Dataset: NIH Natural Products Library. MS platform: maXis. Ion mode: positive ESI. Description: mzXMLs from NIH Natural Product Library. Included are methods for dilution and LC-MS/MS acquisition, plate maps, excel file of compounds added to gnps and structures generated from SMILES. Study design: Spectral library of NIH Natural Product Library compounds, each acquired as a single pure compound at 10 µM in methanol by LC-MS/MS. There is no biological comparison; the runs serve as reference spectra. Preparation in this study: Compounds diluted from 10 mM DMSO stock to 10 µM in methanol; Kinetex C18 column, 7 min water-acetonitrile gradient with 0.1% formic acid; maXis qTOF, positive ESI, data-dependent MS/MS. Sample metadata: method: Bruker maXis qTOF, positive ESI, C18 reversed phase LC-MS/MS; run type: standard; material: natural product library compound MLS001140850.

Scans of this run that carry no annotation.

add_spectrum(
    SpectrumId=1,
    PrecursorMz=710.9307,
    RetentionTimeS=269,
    peaks=[(707.277, 624), (637.059, 500), (569.009, 512), (552.139, 562), (550.817, 437), (527.078, 449), (514.222, 437), (509.193, 624), (509.063, 400), (505.094, 824), (495.273, 412), (475.245, 762), (471.133, 637), (460.136, 462), (455.328, 449), (432.208, 449), (427.058, 537), (421.174, 524), (401.086, 425), (391.037, 624), (278.081, 649), (243.057, 999)]
)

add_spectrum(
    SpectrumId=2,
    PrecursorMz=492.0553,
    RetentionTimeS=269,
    peaks=[(298.148, 105), (261.144, 83), (260.139, 398), (232.142, 94), (217.131, 54), (205.083, 86), (204.076, 62), (188.071, 149), (185.072, 72), (176.053, 57), (175.051, 468), (169.076, 65), (158.087, 57), (148.060, 76), (147.056, 999), (146.061, 107), (132.081, 45), (131.060, 64), (130.066, 125), (122.083, 68), (121.078, 129), (119.061, 158)]
)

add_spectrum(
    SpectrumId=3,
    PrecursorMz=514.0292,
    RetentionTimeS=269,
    peaks=[(477.001, 156), (366.141, 174), (340.350, 126), (330.132, 123), (328.124, 999), (307.377, 129), (282.116, 246), (263.156, 132), (262.107, 126), (261.152, 129), (261.105, 216), (260.140, 141), (258.050, 159), (227.079, 690), (204.069, 117), (183.119, 120), (180.062, 129), (173.161, 144), (171.053, 171), (153.015, 162), (138.945, 141), (115.021, 120)]
)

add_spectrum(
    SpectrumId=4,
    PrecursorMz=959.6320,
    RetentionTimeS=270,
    peaks=[(915.302, 169), (846.672, 230), (747.581, 217), (692.985, 174), (632.090, 174), (558.176, 161), (552.144, 274), (537.017, 161), (516.214, 169), (515.210, 591), (515.102, 161), (514.203, 999), (510.128, 269), (487.065, 161), (471.114, 269), (328.123, 191), (313.066, 209), (261.145, 195), (260.140, 339), (228.078, 174), (227.079, 487), (120.072, 235)]
)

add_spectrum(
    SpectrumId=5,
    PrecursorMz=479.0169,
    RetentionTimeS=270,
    peaks=[(476.319, 500), (279.084, 520), (278.079, 833), (259.097, 520), (231.102, 479), (227.123, 801), (216.080, 562), (205.071, 500), (204.062, 552), (199.093, 468), (186.050, 520), (177.057, 656), (176.086, 510), (174.087, 500), (162.058, 468), (162.040, 541), (161.101, 510), (160.074, 833), (158.061, 999), (149.058, 520), (146.059, 500), (131.046, 437)]
)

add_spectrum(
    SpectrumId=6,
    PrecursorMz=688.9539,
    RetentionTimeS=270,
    peaks=[(617.133, 390), (599.048, 420), (552.097, 440), (534.129, 410), (487.056, 400), (462.154, 460), (461.140, 999), (416.049, 450), (408.744, 400), (378.065, 380), (376.072, 569), (366.720, 380), (338.172, 400), (333.751, 480), (301.211, 390), (236.165, 470), (221.085, 579), (194.145, 380), (192.068, 380), (179.032, 380), (178.117, 430), (139.020, 519)]
)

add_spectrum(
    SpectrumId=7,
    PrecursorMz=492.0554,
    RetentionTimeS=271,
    peaks=[(299.159, 35), (298.155, 89), (261.141, 96), (260.139, 410), (232.146, 47), (204.077, 101), (188.071, 105), (185.071, 44), (176.054, 57), (175.051, 521), (159.091, 64), (148.059, 94), (147.056, 999), (146.060, 67), (130.067, 64), (121.077, 67), (119.061, 56)]
)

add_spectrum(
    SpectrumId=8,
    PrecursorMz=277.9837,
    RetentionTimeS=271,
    peaks=[(273.043, 311), (272.116, 408), (263.062, 408), (259.052, 473), (239.991, 419), (237.863, 344), (235.954, 322), (225.068, 376), (213.920, 430), (213.061, 559), (209.034, 408), (198.930, 730), (188.013, 505), (187.025, 473), (170.994, 483), (150.022, 612), (145.061, 440), (136.051, 505), (132.023, 440), (131.069, 494), (130.067, 999), (108.846, 376)]
)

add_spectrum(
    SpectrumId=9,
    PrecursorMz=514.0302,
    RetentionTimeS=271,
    peaks=[(368.145, 71), (366.141, 148), (361.119, 65), (358.135, 67), (357.139, 64), (357.109, 68), (329.130, 404), (328.128, 999), (327.148, 113), (313.124, 63), (282.123, 182), (279.083, 88), (261.112, 151), (260.141, 141), (228.086, 118), (227.080, 538), (215.044, 347), (210.054, 140), (182.057, 84), (163.043, 75), (159.088, 69), (147.057, 155)]
)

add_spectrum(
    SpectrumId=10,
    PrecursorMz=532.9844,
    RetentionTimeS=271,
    peaks=[(530.678, 81), (530.189, 70), (488.076, 80), (487.197, 117), (466.149, 73), (393.139, 78), (388.124, 151), (376.046, 70), (347.318, 78), (343.039, 95), (326.008, 78), (308.984, 75), (293.056, 71), (287.077, 75), (279.081, 293), (278.079, 999), (277.053, 85), (260.136, 75), (258.950, 80), (201.058, 154), (128.131, 83), (127.150, 97)]
)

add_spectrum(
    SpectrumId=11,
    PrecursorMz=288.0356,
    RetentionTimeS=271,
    peaks=[(275.102, 186), (255.076, 286), (241.051, 223), (239.030, 173), (237.015, 236), (223.041, 410), (221.021, 180), (219.005, 679), (205.030, 256), (203.011, 246), (193.029, 290), (189.073, 183), (187.016, 420), (184.996, 303), (184.052, 170), (175.017, 619), (147.969, 166), (147.057, 330), (144.082, 173), (130.066, 999), (115.889, 166), (106.094, 206)]
)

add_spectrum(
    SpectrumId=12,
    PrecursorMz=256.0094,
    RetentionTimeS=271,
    peaks=[(225.077, 165), (224.070, 216), (211.065, 107), (191.938, 97), (175.221, 90), (168.082, 100), (165.038, 134), (164.188, 102), (164.042, 310), (163.040, 999), (151.050, 88), (142.123, 88), (136.056, 132), (135.045, 223), (134.030, 93), (133.030, 158), (130.033, 280), (126.165, 97), (121.913, 90), (121.023, 123), (120.022, 86), (105.031, 107)]
)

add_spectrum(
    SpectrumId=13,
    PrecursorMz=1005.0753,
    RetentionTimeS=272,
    peaks=[(651.192, 31), (558.157, 35), (516.208, 87), (515.210, 418), (514.205, 999), (471.121, 33), (422.098, 33), (367.147, 35), (366.147, 35), (329.132, 59), (328.125, 174), (282.119, 44), (241.990, 32), (228.081, 73), (227.079, 145), (204.000, 31)]
)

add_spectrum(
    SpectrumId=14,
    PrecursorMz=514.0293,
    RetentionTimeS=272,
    peaks=[(374.137, 63), (367.144, 40), (366.142, 105), (357.114, 66), (329.129, 160), (328.126, 999), (327.142, 56), (313.123, 45), (282.120, 109), (262.946, 41), (261.139, 49), (261.111, 66), (260.143, 87), (229.081, 52), (228.082, 87), (227.079, 439), (217.053, 47), (215.043, 185), (175.053, 136), (160.100, 55), (159.091, 82), (147.053, 50)]
)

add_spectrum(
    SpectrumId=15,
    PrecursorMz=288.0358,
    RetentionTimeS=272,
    peaks=[(283.045, 168), (273.094, 143), (255.074, 160), (241.044, 251), (229.022, 183), (223.042, 679), (219.006, 360), (213.009, 163), (211.037, 243), (208.971, 143), (205.028, 445), (193.028, 220), (187.016, 208), (175.022, 265), (173.015, 148), (170.058, 166), (157.010, 388), (148.990, 166), (131.067, 794), (130.066, 999), (117.062, 151), (102.045, 166)]
)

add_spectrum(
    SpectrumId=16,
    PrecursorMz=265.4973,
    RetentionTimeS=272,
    peaks=[(255.080, 147), (247.029, 133), (241.051, 176), (226.024, 149), (223.039, 250), (219.007, 187), (214.033, 157), (211.042, 155), (203.008, 233), (193.028, 282), (190.966, 155), (190.068, 133), (187.014, 193), (184.039, 166), (181.022, 128), (175.016, 312), (171.919, 149), (157.008, 407), (154.947, 130), (133.991, 138), (130.065, 999), (124.889, 166)]
)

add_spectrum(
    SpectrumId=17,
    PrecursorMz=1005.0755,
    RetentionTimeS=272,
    peaks=[(793.037, 30), (769.263, 33), (552.141, 39), (536.187, 69), (517.215, 54), (516.212, 97), (515.205, 278), (514.206, 999), (480.293, 34), (472.129, 33), (471.123, 51), (453.106, 33), (388.131, 31), (366.135, 38), (328.126, 192), (327.134, 55), (288.131, 46), (282.122, 42), (228.086, 30), (227.077, 222), (181.076, 33)]
)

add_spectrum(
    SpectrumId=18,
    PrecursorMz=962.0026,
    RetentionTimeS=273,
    peaks=[(566.197, 54), (536.196, 148), (516.214, 148), (515.306, 65), (515.208, 623), (515.085, 53), (514.208, 999), (513.099, 56), (511.685, 59), (511.198, 141), (445.214, 52), (443.171, 54), (375.045, 61), (366.126, 51), (329.130, 61), (328.126, 401), (327.153, 67), (302.234, 51), (227.077, 291), (210.052, 63), (181.070, 57), (141.102, 59)]
)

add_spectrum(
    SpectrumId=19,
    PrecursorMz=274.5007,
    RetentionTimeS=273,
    peaks=[(249.029, 194), (248.956, 208), (244.018, 276), (239.024, 190), (236.869, 217), (232.986, 244), (223.030, 203), (218.991, 271), (184.047, 230), (176.982, 199), (170.056, 190), (163.141, 172), (150.891, 244), (147.052, 181), (130.067, 999), (129.045, 172), (128.052, 280), (120.064, 217), (119.047, 176), (112.977, 190), (103.057, 230), (102.952, 172)]
)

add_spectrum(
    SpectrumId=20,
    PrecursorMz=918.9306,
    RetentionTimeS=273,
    peaks=[(807.997, 66), (795.741, 57), (790.984, 52), (789.997, 88), (677.977, 140), (566.974, 48), (565.952, 115), (561.547, 57), (558.171, 53), (537.185, 53), (536.187, 79), (472.118, 353), (471.225, 49), (471.118, 999), (453.950, 56), (420.476, 47), (385.149, 53), (311.044, 52), (239.862, 49), (208.057, 49), (186.213, 51), (151.077, 47)]
)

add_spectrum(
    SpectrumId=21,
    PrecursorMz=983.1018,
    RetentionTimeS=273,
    peaks=[(781.227, 87), (537.191, 93), (536.184, 379), (531.662, 66), (511.693, 83), (511.203, 80), (472.154, 72), (471.114, 142), (389.116, 69), (388.119, 91), (362.089, 74), (344.162, 143), (289.140, 83), (288.134, 608), (261.139, 252), (260.139, 999), (232.131, 81), (205.094, 155), (190.793, 74), (188.072, 66), (147.054, 83), (132.983, 74)]
)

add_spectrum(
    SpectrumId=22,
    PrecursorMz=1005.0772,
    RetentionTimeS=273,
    peaks=[(536.182, 34), (516.213, 98), (515.208, 350), (514.205, 999), (511.188, 34), (366.141, 49), (329.130, 54), (328.128, 221), (282.123, 46), (228.080, 73), (227.079, 237)]
)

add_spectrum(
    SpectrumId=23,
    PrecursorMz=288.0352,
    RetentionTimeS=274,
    peaks=[(273.096, 122), (252.888, 109), (223.036, 226), (221.021, 148), (220.014, 131), (219.008, 256), (205.029, 249), (203.012, 144), (194.028, 95), (193.028, 219), (187.016, 166), (185.002, 236), (183.023, 124), (157.009, 185), (147.062, 232), (142.002, 107), (131.067, 180), (130.066, 999), (128.048, 131), (119.902, 100), (103.909, 114), (103.056, 246)]
)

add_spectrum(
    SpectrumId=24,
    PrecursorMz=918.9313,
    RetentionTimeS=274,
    peaks=[(789.988, 36), (677.979, 58), (565.960, 31), (473.117, 62), (472.123, 286), (471.120, 999)]
)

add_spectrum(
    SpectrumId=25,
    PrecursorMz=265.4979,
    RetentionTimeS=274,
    peaks=[(251.052, 131), (249.000, 129), (241.059, 126), (223.047, 131), (219.047, 133), (219.007, 283), (216.974, 119), (209.049, 119), (205.029, 197), (193.032, 365), (192.010, 124), (188.977, 133), (188.073, 129), (187.015, 283), (184.996, 215), (176.028, 140), (175.019, 276), (156.061, 117), (154.009, 112), (145.012, 136), (130.066, 999), (101.959, 126)]
)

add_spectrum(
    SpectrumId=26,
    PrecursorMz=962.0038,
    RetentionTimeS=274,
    peaks=[(711.364, 39), (536.181, 38), (516.224, 92), (516.194, 42), (515.208, 435), (514.206, 999), (496.696, 30), (494.158, 30), (480.258, 39), (465.519, 35), (364.012, 31), (329.131, 57), (328.127, 182), (265.038, 35), (228.078, 54), (227.078, 214), (215.035, 32), (210.056, 32), (205.088, 31), (125.045, 39)]
)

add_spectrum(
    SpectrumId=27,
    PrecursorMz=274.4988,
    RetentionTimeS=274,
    peaks=[(253.997, 170), (251.986, 144), (244.987, 177), (238.963, 154), (238.028, 144), (237.002, 154), (234.970, 174), (234.023, 154), (231.031, 154), (210.995, 151), (207.974, 157), (203.018, 151), (195.103, 144), (175.065, 154), (169.991, 190), (147.051, 213), (131.060, 138), (130.066, 999), (125.897, 147), (119.065, 154), (118.066, 269), (108.082, 151)]
)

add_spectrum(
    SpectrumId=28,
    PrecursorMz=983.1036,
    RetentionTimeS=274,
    peaks=[(536.185, 57), (511.205, 30), (471.128, 43), (345.158, 39), (344.161, 65), (298.155, 115), (289.141, 105), (288.134, 440), (261.139, 151), (260.139, 999), (205.098, 100), (204.077, 62), (188.071, 124), (176.054, 50), (175.051, 100), (159.093, 85), (149.072, 37), (147.054, 31), (130.064, 35)]
)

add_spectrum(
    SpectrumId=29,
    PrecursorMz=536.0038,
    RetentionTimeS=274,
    peaks=[(493.104, 343), (465.445, 351), (461.259, 328), (394.074, 320), (389.112, 328), (388.132, 999), (384.083, 351), (346.113, 297), (340.086, 328), (323.133, 336), (293.053, 414), (279.064, 328), (236.029, 390), (232.031, 297), (231.051, 367), (214.013, 297), (213.053, 343), (206.052, 390), (193.034, 289), (185.098, 336), (174.045, 390), (151.025, 359)]
)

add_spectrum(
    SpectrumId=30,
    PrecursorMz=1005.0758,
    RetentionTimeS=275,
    peaks=[(516.211, 94), (515.210, 352), (514.206, 999), (329.131, 39), (328.126, 191), (282.122, 40), (260.140, 32), (228.084, 39), (227.078, 177)]
)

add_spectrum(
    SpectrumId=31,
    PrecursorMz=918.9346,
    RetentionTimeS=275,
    peaks=[(789.993, 41), (677.968, 35), (565.959, 34), (515.213, 31), (514.207, 34), (474.116, 41), (473.121, 123), (472.121, 328), (471.120, 999), (470.957, 33), (453.942, 32), (300.003, 32)]
)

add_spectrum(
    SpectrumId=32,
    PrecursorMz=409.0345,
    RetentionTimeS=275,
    peaks=[(355.109, 71), (353.111, 380), (275.124, 79), (274.122, 132), (259.073, 80), (231.061, 126), (220.068, 79), (219.062, 135), (203.072, 130), (191.069, 107), (191.040, 70), (150.061, 73), (137.059, 70), (136.062, 218), (135.055, 999), (134.981, 70), (130.064, 70), (108.065, 123), (107.090, 92), (107.061, 810), (95.063, 85), (95.051, 70)]
)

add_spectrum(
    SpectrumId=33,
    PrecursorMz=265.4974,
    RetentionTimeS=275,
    peaks=[(262.017, 97), (239.024, 86), (236.015, 86), (223.036, 185), (223.000, 86), (205.030, 210), (204.013, 124), (203.006, 131), (193.029, 136), (189.007, 90), (185.993, 104), (181.014, 109), (176.022, 98), (175.019, 302), (162.943, 100), (157.991, 93), (157.006, 97), (134.983, 91), (132.993, 83), (130.067, 999), (128.018, 95), (104.056, 85)]
)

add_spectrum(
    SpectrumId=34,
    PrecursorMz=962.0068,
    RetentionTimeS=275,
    peaks=[(617.005, 37), (571.266, 35), (536.202, 39), (530.157, 37), (516.212, 91), (515.205, 264), (514.207, 999), (513.144, 31), (512.689, 37), (511.167, 41), (505.066, 45), (469.913, 32), (366.144, 70), (331.128, 33), (329.125, 51), (328.129, 295), (260.146, 36), (227.081, 184), (201.871, 40), (191.828, 34), (182.059, 34), (132.926, 48)]
)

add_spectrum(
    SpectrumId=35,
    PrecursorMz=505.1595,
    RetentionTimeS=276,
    peaks=[(501.075, 495), (500.331, 514), (497.184, 425), (492.836, 455), (491.754, 425), (453.072, 475), (427.475, 435), (421.007, 455), (396.750, 415), (388.217, 415), (374.136, 534), (349.811, 574), (295.104, 425), (294.103, 465), (265.094, 999), (260.138, 949), (245.053, 603), (175.052, 524), (159.094, 524), (147.060, 485), (130.064, 475), (121.045, 524)]
)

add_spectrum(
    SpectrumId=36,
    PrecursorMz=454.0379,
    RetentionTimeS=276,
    peaks=[(380.048, 518), (379.052, 370), (378.053, 999), (377.057, 444), (351.044, 392), (348.040, 377), (314.148, 407), (296.069, 400), (294.073, 414), (255.083, 422), (245.071, 355), (237.077, 355), (223.083, 407), (210.017, 377), (205.091, 429), (205.056, 407), (168.027, 570), (158.077, 407), (153.017, 666), (126.024, 385), (125.023, 377), (118.072, 422)]
)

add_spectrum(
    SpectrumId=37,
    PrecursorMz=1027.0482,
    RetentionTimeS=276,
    peaks=[(706.754, 147), (643.056, 181), (635.673, 211), (582.169, 181), (560.166, 147), (552.147, 173), (537.248, 256), (537.192, 238), (536.188, 999), (534.654, 173), (530.677, 170), (528.043, 155), (520.125, 166), (519.616, 162), (514.213, 268), (471.424, 181), (471.123, 520), (428.130, 158), (356.126, 162), (266.027, 158), (259.992, 177), (232.030, 350)]
)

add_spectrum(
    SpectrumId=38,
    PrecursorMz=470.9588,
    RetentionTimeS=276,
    peaks=[(469.395, 394), (469.158, 422), (429.428, 522), (415.054, 825), (398.770, 467), (379.053, 385), (377.062, 999), (376.052, 999), (341.053, 412), (322.064, 431), (285.081, 495), (265.037, 431), (255.070, 495), (247.048, 449), (237.077, 467), (190.032, 431), (167.010, 394), (154.022, 376), (152.182, 476), (151.020, 806), (135.027, 531), (131.076, 385)]
)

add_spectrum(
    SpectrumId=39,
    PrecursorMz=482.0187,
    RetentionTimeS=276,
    peaks=[(291.111, 51), (290.116, 67), (289.111, 223), (241.110, 339), (229.097, 83), (198.104, 110), (161.088, 153), (160.087, 999), (159.080, 52), (158.028, 52), (133.079, 60), (119.063, 39), (98.876, 33)]
)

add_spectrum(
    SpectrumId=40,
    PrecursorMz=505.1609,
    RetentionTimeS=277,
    peaks=[(487.091, 544), (478.524, 544), (447.741, 594), (415.268, 518), (406.177, 544), (387.195, 493), (350.302, 506), (332.208, 506), (328.125, 544), (275.161, 506), (269.202, 544), (265.959, 493), (265.095, 772), (259.216, 544), (259.011, 557), (211.826, 506), (201.137, 569), (175.047, 645), (160.100, 569), (159.084, 607), (147.055, 594), (103.053, 999)]
)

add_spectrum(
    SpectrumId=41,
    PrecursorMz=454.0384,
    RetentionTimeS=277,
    peaks=[(380.061, 239), (379.050, 633), (378.045, 999), (348.035, 244), (345.022, 249), (314.056, 239), (287.097, 263), (274.093, 244), (249.082, 267), (245.081, 267), (240.072, 249), (238.079, 342), (210.081, 422), (209.010, 267), (194.020, 239), (193.015, 347), (166.029, 305), (154.020, 235), (151.026, 244), (147.040, 267), (111.012, 291), (102.049, 249)]
)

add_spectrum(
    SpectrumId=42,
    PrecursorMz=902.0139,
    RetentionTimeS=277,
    peaks=[(719.146, 201), (702.037, 189), (687.062, 201), (454.193, 999), (451.148, 319), (450.149, 298), (449.146, 353), (437.408, 210), (434.089, 201), (419.399, 248), (392.815, 180), (379.048, 185), (378.055, 290), (368.193, 176), (360.172, 210), (328.327, 189), (316.063, 185), (287.098, 235), (246.091, 189), (234.806, 214), (209.072, 180), (135.059, 243)]
)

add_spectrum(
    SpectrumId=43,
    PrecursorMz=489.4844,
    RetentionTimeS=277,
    peaks=[(443.096, 77), (376.921, 61), (376.052, 97), (375.138, 62), (315.024, 70), (262.011, 65), (261.145, 95), (260.138, 466), (237.025, 60), (205.025, 62), (204.074, 180), (188.072, 140), (176.054, 131), (175.049, 383), (159.091, 91), (149.075, 60), (147.056, 999), (146.062, 120), (143.071, 65), (132.086, 70), (121.075, 124), (119.064, 60)]
)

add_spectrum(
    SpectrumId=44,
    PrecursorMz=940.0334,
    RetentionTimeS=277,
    peaks=[(937.233, 269), (774.162, 242), (524.113, 236), (506.085, 628), (495.090, 392), (493.107, 999), (491.366, 247), (490.656, 274), (490.184, 231), (489.110, 236), (487.090, 548), (473.124, 279), (471.130, 370), (403.099, 242), (344.168, 564), (338.129, 247), (288.129, 419), (261.147, 446), (260.141, 687), (259.043, 258), (204.074, 247), (188.075, 365)]
)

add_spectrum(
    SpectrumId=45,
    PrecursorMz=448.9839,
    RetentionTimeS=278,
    peaks=[(378.050, 59), (377.053, 289), (376.049, 999), (368.146, 67), (347.042, 54), (346.038, 214), (312.085, 89), (311.126, 65), (267.064, 107), (256.070, 93), (255.065, 359), (221.080, 140), (213.057, 76), (209.082, 142), (194.029, 84), (191.073, 64), (185.026, 53), (184.041, 75), (153.019, 324), (152.009, 53), (151.022, 105), (103.055, 92)]
)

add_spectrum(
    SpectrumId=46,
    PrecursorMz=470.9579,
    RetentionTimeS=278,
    peaks=[(465.372, 291), (458.507, 319), (431.435, 284), (379.991, 312), (376.046, 999), (356.029, 409), (352.877, 305), (339.158, 312), (305.127, 305), (265.032, 305), (249.038, 319), (248.997, 347), (248.015, 278), (239.058, 368), (221.076, 284), (209.250, 347), (201.117, 375), (180.022, 340), (177.844, 396), (168.046, 340), (151.018, 312), (133.080, 430)]
)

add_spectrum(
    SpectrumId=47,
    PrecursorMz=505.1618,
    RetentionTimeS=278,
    peaks=[(503.327, 620), (501.169, 482), (471.109, 465), (390.224, 689), (376.067, 879), (367.445, 947), (356.280, 947), (353.042, 896), (351.257, 620), (346.095, 999), (334.974, 465), (326.875, 620), (298.152, 706), (293.094, 724), (285.017, 586), (265.758, 724), (265.102, 551), (252.059, 672), (251.175, 879), (247.091, 620), (219.024, 879), (187.157, 465)]
)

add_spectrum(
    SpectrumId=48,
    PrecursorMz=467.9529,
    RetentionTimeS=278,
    peaks=[(464.900, 674), (408.000, 637), (406.181, 462), (377.045, 400), (376.051, 999), (375.076, 512), (366.694, 487), (365.121, 437), (337.170, 437), (315.031, 524), (313.066, 549), (302.027, 387), (287.215, 475), (287.040, 462), (281.069, 487), (276.907, 537), (264.057, 549), (262.069, 937), (241.093, 487), (225.080, 575), (182.046, 500), (168.048, 624)]
)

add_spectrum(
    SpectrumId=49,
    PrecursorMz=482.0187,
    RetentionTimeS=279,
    peaks=[(355.027, 50), (290.121, 60), (289.112, 199), (242.119, 76), (241.109, 249), (227.120, 38), (215.065, 39), (198.102, 76), (161.093, 138), (160.087, 999), (159.077, 68), (158.068, 43), (158.022, 44), (156.072, 39), (145.051, 55), (132.057, 49), (125.167, 37), (119.946, 36), (119.066, 42), (114.035, 44), (111.047, 38), (96.109, 49)]
)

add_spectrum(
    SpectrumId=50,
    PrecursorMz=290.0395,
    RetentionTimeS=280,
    peaks=[(254.076, 219), (232.030, 245), (219.100, 999), (186.020, 174), (185.033, 226), (184.009, 32), (176.050, 297), (168.128, 309), (163.072, 264), (163.035, 271), (159.986, 322), (159.079, 290), (154.929, 90), (148.044, 271), (144.054, 297), (143.088, 277), (140.982, 232), (133.004, 342)]
)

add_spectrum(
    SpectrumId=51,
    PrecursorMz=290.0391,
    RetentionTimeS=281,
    peaks=[(288.187, 192), (273.924, 138), (242.771, 152), (220.100, 227), (219.101, 999), (218.785, 232), (206.973, 116), (177.059, 143), (176.043, 500), (163.034, 232), (161.146, 170), (161.093, 152), (160.077, 219), (159.936, 219), (158.923, 129), (158.076, 125), (155.065, 254), (149.063, 183), (130.071, 134), (121.069, 143), (108.048, 161), (103.061, 205)]
)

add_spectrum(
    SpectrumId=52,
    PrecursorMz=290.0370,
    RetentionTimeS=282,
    peaks=[(220.106, 452), (219.100, 999), (176.162, 274), (176.048, 708), (175.036, 280), (163.042, 178), (156.890, 280), (139.983, 166), (129.027, 65), (119.065, 315), (117.066, 54), (107.082, 238), (106.040, 172)]
)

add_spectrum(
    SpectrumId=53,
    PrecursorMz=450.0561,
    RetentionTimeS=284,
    peaks=[(447.282, 225), (434.184, 151), (419.191, 169), (376.056, 215), (272.164, 162), (271.207, 193), (271.154, 334), (250.176, 165), (231.100, 155), (228.159, 176), (208.103, 165), (205.088, 158), (195.044, 186), (183.194, 158), (176.073, 176), (167.005, 144), (162.088, 165), (161.087, 267), (160.086, 999), (156.071, 144), (109.008, 151), (106.061, 186)]
)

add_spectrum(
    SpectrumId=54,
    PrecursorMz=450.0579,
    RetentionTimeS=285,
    peaks=[(389.163, 85), (376.050, 108), (353.217, 89), (330.993, 68), (271.153, 313), (256.081, 64), (229.083, 63), (217.128, 109), (194.047, 75), (190.085, 91), (189.102, 63), (188.100, 94), (166.108, 67), (162.067, 76), (161.086, 116), (160.087, 999), (159.803, 63), (136.065, 60), (135.042, 61), (132.054, 78), (119.061, 80), (117.914, 67)]
)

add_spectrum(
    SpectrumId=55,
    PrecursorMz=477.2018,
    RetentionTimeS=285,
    peaks=[(475.325, 108), (475.281, 133), (456.203, 97), (419.068, 115), (409.730, 130), (356.840, 112), (349.103, 79), (348.238, 123), (340.853, 144), (304.893, 130), (302.154, 130), (285.054, 115), (266.085, 115), (252.185, 69), (251.174, 335), (250.177, 999), (230.238, 155), (224.861, 173), (208.810, 162), (180.003, 65), (165.793, 141), (128.954, 130)]
)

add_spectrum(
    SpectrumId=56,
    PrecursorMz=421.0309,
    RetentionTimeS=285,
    peaks=[(418.181, 198), (356.877, 319), (340.956, 336), (336.078, 301), (333.057, 431), (331.214, 284), (313.210, 396), (313.069, 310), (298.908, 181), (291.120, 241), (289.046, 121), (232.958, 319), (211.131, 362), (189.111, 250), (187.028, 276), (173.082, 319), (161.093, 413), (160.077, 999), (140.050, 224), (134.071, 448), (126.921, 310), (115.059, 542)]
)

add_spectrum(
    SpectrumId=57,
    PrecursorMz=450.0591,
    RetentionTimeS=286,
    peaks=[(447.791, 68), (447.294, 66), (431.157, 66), (376.042, 85), (323.232, 66), (273.157, 69), (272.161, 76), (271.157, 504), (230.012, 64), (229.100, 84), (228.995, 76), (228.148, 68), (190.085, 60), (172.086, 71), (170.997, 81), (161.093, 189), (160.088, 999), (132.045, 85), (112.077, 76), (109.064, 64), (107.051, 92), (106.071, 76)]
)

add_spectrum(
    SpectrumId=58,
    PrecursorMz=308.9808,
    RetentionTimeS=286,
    peaks=[(297.107, 95), (279.087, 102), (268.077, 371), (267.075, 999), (253.064, 202), (253.053, 89), (252.053, 819), (239.082, 120), (225.058, 104), (219.029, 89), (214.758, 80), (212.040, 118), (195.088, 82), (184.059, 120), (183.054, 946), (182.944, 111), (168.067, 444), (150.981, 89), (139.031, 93), (134.138, 89), (123.994, 95), (101.854, 138)]
)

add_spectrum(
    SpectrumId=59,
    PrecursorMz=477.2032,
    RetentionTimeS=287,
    peaks=[(460.306, 89), (370.139, 122), (366.178, 139), (363.157, 83), (345.927, 119), (331.210, 39), (290.055, 104), (252.179, 95), (251.179, 311), (250.179, 999), (250.116, 157), (250.018, 125), (245.922, 110), (228.755, 104), (218.749, 154), (192.104, 98), (188.078, 145), (169.063, 98), (134.076, 184), (117.992, 125), (111.045, 77), (107.973, 119)]
)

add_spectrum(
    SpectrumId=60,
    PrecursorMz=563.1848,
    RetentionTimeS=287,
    peaks=[(560.301, 660), (530.240, 589), (505.333, 553), (503.308, 732), (479.835, 999), (464.538, 625), (424.824, 767), (376.317, 589), (371.227, 767), (360.118, 820), (356.915, 785), (343.894, 660), (337.102, 678), (335.225, 785), (332.798, 642), (300.227, 607), (267.096, 713), (248.049, 500), (206.870, 732), (198.091, 500), (149.026, 535), (142.912, 678)]
)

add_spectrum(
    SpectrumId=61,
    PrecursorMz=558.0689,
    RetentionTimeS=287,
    peaks=[(511.211, 181), (471.345, 102), (356.227, 231), (347.157, 209), (334.183, 215), (331.080, 248), (326.119, 169), (319.162, 209), (311.114, 169), (297.921, 164), (286.938, 175), (263.007, 175), (251.177, 181), (250.176, 999), (236.875, 124), (232.852, 147), (224.945, 192), (209.042, 175), (203.937, 169), (121.071, 203), (110.060, 254), (107.969, 181)]
)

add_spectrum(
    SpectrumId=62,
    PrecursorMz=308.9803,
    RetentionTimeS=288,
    peaks=[(267.075, 914), (254.053, 67), (253.055, 148), (252.052, 999), (251.989, 58), (233.910, 55), (231.024, 67), (224.739, 68), (189.089, 60), (184.059, 155), (183.054, 594), (168.067, 499), (162.932, 53), (160.120, 70), (156.085, 53), (155.068, 63), (150.966, 57), (145.056, 59), (133.850, 58), (125.107, 62), (101.866, 59), (96.963, 59)]
)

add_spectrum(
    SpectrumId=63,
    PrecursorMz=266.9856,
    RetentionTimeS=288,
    peaks=[(264.154, 250), (253.061, 371), (252.050, 871), (250.170, 285), (241.235, 157), (239.085, 385), (224.053, 350), (198.010, 264), (197.008, 235), (183.095, 164), (183.055, 999), (181.187, 457), (169.074, 421), (169.035, 293), (168.067, 856), (138.966, 371), (127.867, 357), (113.990, 221)]
)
